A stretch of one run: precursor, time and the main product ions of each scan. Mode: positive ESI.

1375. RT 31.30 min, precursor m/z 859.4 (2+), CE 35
**major (10-100%)** 299.1	327.0	408.3	537.3	557.5	696.6	778.0	813.5	842.2	905.4	928.5	1113.6	1114.7	1181.5	1228.7	1310.6	1391.7	1457.6

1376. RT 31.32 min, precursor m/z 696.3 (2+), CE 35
**minor (0-10%)** 561.3
**major (10-100%)** 408.3	537.3	548.7	557.3	579.3	615.0	650.4	656.9	678.4	679.1	686.7	687.6	813.4	855.5	928.5	984.5	1113.6

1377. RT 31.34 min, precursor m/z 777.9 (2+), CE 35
**major (10-100%)** 299.1	408.3	537.4	557.5	615.0	696.3	747.8	760.3	761.2	768.3	769.1	813.4	928.5	1018.4	1113.7	1147.5	1228.6	1294.7

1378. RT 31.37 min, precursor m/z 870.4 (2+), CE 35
**major (10-100%)** 627.3	698.7	707.5	789.0	797.4	798.1	806.6	807.6	813.5	835.6	852.3	853.2	861.7	927.5	1113.6	1114.7	1332.6	1333.6

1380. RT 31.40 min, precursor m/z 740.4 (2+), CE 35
**minor (0-10%)** 288.3	477.3	634.3	905.2	1245.7
**major (10-100%)** 389.4	557.4	623.4	717.5	763.4	846.5	874.5	923.3	1003.6	1091.4	1132.6	1192.5	1305.5

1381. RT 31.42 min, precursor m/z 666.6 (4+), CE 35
**major (10-100%)** 630.3	634.6	651.3	653.8	655.7	657.6	658.2	779.1	788.0	794.0	813.2	816.1	817.2	820.8	822.8	826.9	846.3	856.2

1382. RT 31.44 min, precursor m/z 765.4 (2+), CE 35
**major (10-100%)** 537.2	555.4	565.4	626.4	645.4	719.5	742.4	743.3	744.4	746.2	747.4	751.5	904.5	975.6	1104.7	1128.6	1227.7	1290.8

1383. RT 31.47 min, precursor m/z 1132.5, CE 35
**minor (0-10%)** 540.3	557.4	700.4	809.3	827.4	940.4	985.5	1041.6	1070.4	1088.7	1096.7	1097.7
**major (10-100%)** 717.5	874.6	1003.6	1114.0	1114.7	1115.7

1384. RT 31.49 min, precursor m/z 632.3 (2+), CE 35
**major (10-100%)** 301.2	353.0	464.4	468.2	469.2	497.1	571.8	587.2	587.9	613.4	614.5	615.3	622.6	679.1	726.5	842.2	889.5	960.4

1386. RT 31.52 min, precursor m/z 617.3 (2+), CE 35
**minor (0-10%)** 508.1	605.4	609.0	770.4	890.5	905.3	915.4
**major (10-100%)** 246.2	274.0	301.1	345.2	464.3	608.4	726.4	889.5	933.4	960.5	961.5

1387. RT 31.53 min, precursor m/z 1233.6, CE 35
**minor (0-10%)** 464.3	605.3	655.3	726.4	741.3	752.3	753.2	768.3	888.4	889.5	905.4	915.4	960.5
**major (10-100%)** 611.4	770.3	933.4	1215.7	1216.6

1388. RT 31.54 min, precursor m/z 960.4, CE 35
**minor (0-10%)** 283.1	353.2	381.2	426.1	469.2	544.2	796.3
**major (10-100%)** 301.2	350.1	464.4	468.3	497.2	611.4	615.3	632.2	660.3	726.4	942.6

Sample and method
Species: Homo sapiens
Acquired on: Thermo LTQ XL
Study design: In-gel proteomic characterization of pooled exercise-induced sweat to deepen coverage of the sweat protein content. Pooled sweat was separated on two SDS-PAGE gels with different loading (peptide-based vs protein-based), and gel slices were analysed.
Method: gel loaded with 2ug_Protein
Treatment: exercise on treadmill
Material: sweat
Fraction: gel slice E
Run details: chromatography: Reversed phase; Easy-Spray PepMap 50µm x 150µm, 100Å, 2µm
Title: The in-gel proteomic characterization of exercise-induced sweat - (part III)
